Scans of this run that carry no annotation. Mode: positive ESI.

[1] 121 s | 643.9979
641.999 14
641.503 14
641.416 6
641.005 100
603.028 10
602.026 45
582.019 29
574.897 7
562.008 9
504.370 8
465.475 7
421.155 7
393.973 7
233.961 7

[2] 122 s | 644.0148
644.011 100
642.007 3
641.510 8
641.003 35
603.025 2
602.026 24
582.016 5
542.008 4
520.000 2
480.004 2
415.967 2
291.095 2
287.952 2
186.951 2

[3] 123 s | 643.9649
641.493 30
641.002 100
622.020 8
603.225 9
603.019 10
602.018 64
509.511 9
456.013 8
393.967 13
354.871 9
263.950 8
221.930 8
188.005 8
162.016 8

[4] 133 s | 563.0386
494.899 5
413.502 6
326.981 4
323.828 5
311.023 11
295.009 10
294.006 8
293.012 100
272.038 6
271.034 7
230.010 8
186.020 6
184.006 5
156.012 7

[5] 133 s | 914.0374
644.010 28
602.016 9
601.872 8
564.838 8
559.487 7
495.008 9
428.895 8
402.016 7
351.030 8
311.024 8
295.006 15
294.015 23
293.011 100
156.007 8

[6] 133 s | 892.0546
624.034 2
623.034 11
622.030 100
621.936 6
540.002 6
477.989 4
475.990 3
455.990 4
314.994 3
273.026 5
272.028 7
271.030 44
268.984 2
156.009 16

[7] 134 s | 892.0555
624.043 3
623.032 18
622.028 100
621.933 5
597.001 3
558.033 3
540.003 3
393.971 3
287.947 3
273.025 4
272.030 10
271.029 43
156.010 16
108.045 3

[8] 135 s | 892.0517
623.031 12
622.030 100
621.933 2
621.885 4
558.012 3
540.008 4
475.990 2
455.991 3
331.957 3
287.945 2
273.025 4
272.035 3
271.030 55
156.009 9

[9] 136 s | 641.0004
641.007 100
637.969 15
622.034 11
602.021 43
561.980 9
543.102 11
540.006 13
523.006 9
501.244 10
455.984 15
375.460 9
371.965 11
254.921 13
99.994 9

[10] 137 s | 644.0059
644.012 100
642.009 4
641.509 3
641.007 27
640.945 2
603.033 2
602.991 2
602.019 16
601.946 2
582.013 3
562.042 2
541.968 2
481.995 2
306.033 2

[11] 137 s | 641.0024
641.001 100
637.970 14
617.974 12
603.028 18
602.028 83
582.028 12
562.009 11
530.483 10
518.007 16
455.989 19
373.953 22
290.929 14
285.944 9
151.097 9

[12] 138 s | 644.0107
644.011 100
641.504 9
641.224 3
641.004 29
604.014 2
603.011 3
602.023 18
583.014 2
582.025 2
553.547 2
547.055 2
518.000 2
336.989 2
274.916 2

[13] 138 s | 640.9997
641.007 71
622.025 8
603.023 11
602.024 100
597.969 11
582.012 21
567.486 9
552.182 9
455.984 9
393.971 9
351.008 9
287.941 10
212.913 8
204.972 8

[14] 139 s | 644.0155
644.008 100
642.011 4
641.500 4
641.001 27
603.028 2
602.023 11
601.955 2
582.021 2
573.463 2
572.444 2
518.001 3
455.991 2
436.014 2
214.920 2

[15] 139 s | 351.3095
351.311 100
331.009 8
243.943 8
225.107 9
206.150 9
200.960 10
181.097 11
171.146 26
169.131 24
159.045 10
149.058 7
112.114 7
100.076 21
87.052 8

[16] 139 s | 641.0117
641.003 100
638.983 8
637.967 16
617.964 15
603.028 18
602.023 71
582.019 9
580.541 8
562.009 9
538.015 8
437.978 10
434.993 8
254.924 10
204.967 8

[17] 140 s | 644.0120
644.011 100
641.504 12
641.001 28
637.980 2
603.034 2
602.022 18
597.962 2
517.996 4
464.129 1
457.977 2
454.269 2
411.980 1
394.959 2
331.341 2

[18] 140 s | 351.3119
351.310 100
349.185 10
346.975 10
338.006 7
328.181 8
303.178 10
287.958 9
285.178 8
232.104 11
214.194 12
181.168 7
138.129 23
101.078 13
98.098 8

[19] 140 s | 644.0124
644.011 100
642.010 4
641.503 12
641.146 2
641.009 46
637.976 3
634.007 2
622.018 3
603.034 7
602.021 16
601.973 3
562.007 4
459.044 2
373.974 2

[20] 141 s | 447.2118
447.211 100
445.197 9
430.195 11
429.211 7
412.191 6
401.205 20
384.179 10
313.101 8
272.099 6
271.094 9
246.017 7
193.058 6
165.066 7
148.048 6

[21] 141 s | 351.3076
351.308 100
349.149 9
329.014 9
313.102 15
301.168 9
229.049 9
193.109 10
171.154 10
151.087 8
149.057 9
121.067 8
100.079 19
98.102 9
84.083 11

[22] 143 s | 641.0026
641.009 100
637.974 22
602.027 71
582.016 15
562.013 12
522.012 23
457.974 16
453.989 13
395.967 15
393.955 14
331.939 15
329.956 13
245.935 12
207.980 13

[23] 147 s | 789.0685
753.193 10
731.593 10
675.413 16
644.998 26
644.011 100
623.016 12
503.030 10
468.453 10
450.545 10
403.016 9
296.976 10
292.093 11
290.923 10
168.036 10

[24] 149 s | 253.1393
253.139 100
249.062 9
235.154 6
235.121 13
234.114 13
234.032 8
213.002 7
201.057 7
190.034 6
177.014 8
167.108 6
135.080 6
119.083 8
95.087 9

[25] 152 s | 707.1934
645.016 21
644.014 100
621.987 10
602.053 11
527.127 23
509.119 15
383.079 24
369.750 9
355.090 40
337.081 16
299.098 10
297.080 10
268.083 12
84.959 13

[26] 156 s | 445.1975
445.197 100
443.334 9
430.201 10
428.175 17
358.099 9
357.093 33
314.080 13
297.074 26
271.097 17
239.068 12
224.076 9
193.038 12
177.054 17
139.055 10

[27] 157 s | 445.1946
445.196 100
435.708 10
428.177 10
419.065 8
358.103 18
357.095 47
315.082 9
314.077 17
313.103 14
297.073 20
240.083 8
238.033 9
177.053 26
89.110 8

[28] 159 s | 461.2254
461.230 100
459.209 12
459.163 13
444.216 14
443.219 11
439.092 9
422.136 11
415.226 25
398.187 13
311.080 11
308.982 10
299.027 11
285.115 21
253.085 14

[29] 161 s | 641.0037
641.007 100
617.969 8
602.026 61
562.000 10
560.855 7
542.002 7
538.041 7
502.218 11
364.003 8
322.753 8
269.133 7
254.928 12
243.942 11
97.028 7

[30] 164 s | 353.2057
351.302 23
339.006 11
331.225 11
328.001 13
227.126 10
211.119 17
211.092 28
210.110 100
182.083 16
164.068 57
136.075 20
126.095 11
100.078 18
83.088 18

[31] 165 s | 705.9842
705.989 19
645.015 23
644.024 100
643.962 11
643.896 15
622.029 20
602.018 20
527.112 12
518.002 12
503.028 12
497.982 11
298.060 11
284.958 10
140.063 12

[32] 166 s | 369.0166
367.216 59
367.190 46
364.100 42
354.127 39
348.991 100
338.002 41
331.953 58
327.114 38
326.165 61
307.982 49
271.934 66
247.936 100
203.022 43
147.115 42

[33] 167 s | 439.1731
431.221 41
422.156 53
372.746 54
370.408 40
315.140 44
297.130 74
292.201 59
291.063 74
277.078 51
257.105 40
256.056 58
202.970 40
201.055 100
192.077 40

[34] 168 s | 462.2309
462.228 61
460.028 32
459.754 25
444.210 26
406.017 22
345.138 28
342.138 29
327.118 21
313.046 23
286.927 24
285.110 100
242.129 21
177.123 23
137.059 43

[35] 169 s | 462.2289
462.224 100
437.011 20
345.131 31
336.953 22
328.130 33
327.155 21
327.126 20
285.112 25
272.107 20
168.048 19
149.059 26
137.060 53
89.110 60
86.098 25

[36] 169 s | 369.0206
355.949 71
350.025 63
349.001 57
348.007 76
330.093 43
325.991 41
318.731 43
312.942 46
311.947 62
308.000 53
289.089 63
263.083 82
247.936 100
229.922 56

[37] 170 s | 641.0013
641.003 100
637.287 5
622.025 5
604.011 5
603.036 5
602.028 35
581.849 5
562.008 6
542.001 5
455.987 8
313.936 5
290.927 5
254.922 8
138.057 5

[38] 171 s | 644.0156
644.010 100
642.012 2
641.510 9
641.202 3
641.000 20
639.966 2
637.976 2
603.022 2
602.024 15
582.867 2
376.967 2
248.910 2
206.968 1
151.037 2

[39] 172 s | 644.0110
644.009 100
642.010 3
641.506 7
641.002 19
622.028 2
603.020 2
602.022 7
582.018 2
558.591 1
542.002 2
381.134 1
314.882 1
264.965 1
255.033 1

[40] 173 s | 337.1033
337.101 100
331.858 7
327.102 7
216.055 4
205.068 6
205.020 7
179.070 6
174.088 4
164.028 4
153.125 5
151.074 5
129.052 5
126.092 5
90.873 7

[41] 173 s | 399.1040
399.105 100
376.995 11
369.698 4
353.013 4
333.941 5
251.055 7
197.064 5
176.941 5
168.001 6
131.004 6
119.085 6
115.963 7
90.951 4
84.085 6

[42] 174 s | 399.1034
399.104 100
374.354 6
367.005 13
359.977 5
356.998 7
355.996 7
355.075 8
316.908 8
280.925 6
236.117 7
219.065 6
142.023 6
133.970 9
115.967 11

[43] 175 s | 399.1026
399.105 100
377.005 9
371.114 5
370.908 4
366.997 10
325.985 8
325.165 6
315.982 5
235.112 7
188.039 4
177.019 4
173.012 4
136.949 5
115.962 15

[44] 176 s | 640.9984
641.000 100
622.021 13
603.027 8
602.028 42
582.024 8
522.002 9
520.469 7
519.992 8
497.793 7
331.996 6
300.986 7
274.929 7
189.949 7
184.982 7

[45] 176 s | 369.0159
360.018 54
348.999 52
338.997 67
334.947 52
319.701 52
311.688 51
288.732 44
276.994 43
263.201 44
244.115 77
202.259 49
198.065 100
181.043 48
164.956 44

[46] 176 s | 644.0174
644.010 100
641.498 11
641.008 27
640.886 6
639.967 5
635.956 6
628.242 6
622.029 7
603.029 5
602.020 24
541.003 7
455.993 6
437.507 5
212.982 5

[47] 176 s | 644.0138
644.013 100
642.006 3
641.503 8
641.002 30
602.017 16
564.198 2
542.019 2
437.858 2
412.999 2
407.269 2
352.970 2
345.033 2
342.123 2
228.909 2

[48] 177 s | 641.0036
641.001 100
637.981 13
631.013 12
603.026 28
602.025 67
582.006 16
553.392 9
477.982 15
469.070 9
373.971 12
343.044 9
209.040 9
194.078 10
120.042 9

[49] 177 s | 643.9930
642.016 16
641.497 17
641.264 10
641.009 100
635.966 10
603.031 19
602.018 32
582.015 11
537.997 11
402.966 10
394.033 10
375.965 10
375.924 10
259.056 11

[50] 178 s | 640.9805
622.045 14
613.973 12
602.020 100
601.878 11
581.980 11
542.002 19
540.004 19
518.005 11
517.954 11
417.963 12
266.956 12
254.928 16
248.915 12
247.928 12

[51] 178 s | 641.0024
641.004 100
622.027 8
612.087 8
602.028 52
582.024 16
553.103 8
544.935 9
481.245 7
418.094 9
393.975 14
321.209 7
259.912 7
248.920 15
190.892 7

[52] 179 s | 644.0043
644.010 100
642.011 5
641.508 6
641.247 7
641.006 24
621.525 3
603.025 5
602.026 16
583.848 3
582.017 5
577.921 3
576.283 3
571.987 3
499.992 3

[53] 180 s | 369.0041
367.215 71
360.013 94
348.997 63
339.220 81
337.998 60
332.930 68
318.691 57
247.931 70
243.936 62
229.921 62
226.103 75
209.073 100
205.123 59
137.057 70

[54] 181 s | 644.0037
641.518 13
641.001 100
631.020 10
622.040 14
603.021 12
602.019 46
562.040 10
547.103 10
540.000 10
512.414 14
464.040 9
279.976 9
270.924 9
149.944 9

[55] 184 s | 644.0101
644.010 100
641.501 17
641.003 30
622.035 3
616.849 2
603.032 3
602.019 13
582.949 3
582.014 3
538.005 3
521.994 3
449.014 2
441.083 3
329.952 2

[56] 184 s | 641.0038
641.001 100
639.384 14
637.978 12
603.040 17
602.022 87
562.005 18
521.990 12
500.008 17
479.985 12
459.981 15
432.411 14
375.950 12
312.944 13
273.165 13

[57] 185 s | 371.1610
371.158 100
369.291 12
369.010 13
358.012 19
349.200 12
349.006 37
348.960 16
348.002 26
339.673 11
339.006 12
337.997 17
328.009 12
299.985 12
229.919 16

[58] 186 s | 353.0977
353.100 100
347.970 10
328.996 9
316.990 11
313.993 8
312.723 7
307.919 9
295.819 9
258.152 9
181.941 8
179.013 8
162.061 9
137.065 13
84.080 8

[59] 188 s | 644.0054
644.010 100
642.008 3
641.510 8
641.004 30
603.020 7
602.019 26
598.952 4
581.856 3
542.011 4
455.989 3
371.969 3
317.993 3
309.963 4
191.022 3

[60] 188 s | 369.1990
353.950 13
353.118 13
351.192 19
349.002 35
347.679 14
271.042 13
268.001 12
263.070 16
262.944 13
247.934 27
246.929 18
226.106 100
210.915 16
208.094 66

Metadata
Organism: Homo sapiens
Mass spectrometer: impact
Study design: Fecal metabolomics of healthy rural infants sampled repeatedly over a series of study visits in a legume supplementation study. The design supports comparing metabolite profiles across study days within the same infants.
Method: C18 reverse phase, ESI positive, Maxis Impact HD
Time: day 24
Extract: ethanol-water (9:1)
Clinical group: healthy
Material: feces
Title: Malawi Legume Study
Repository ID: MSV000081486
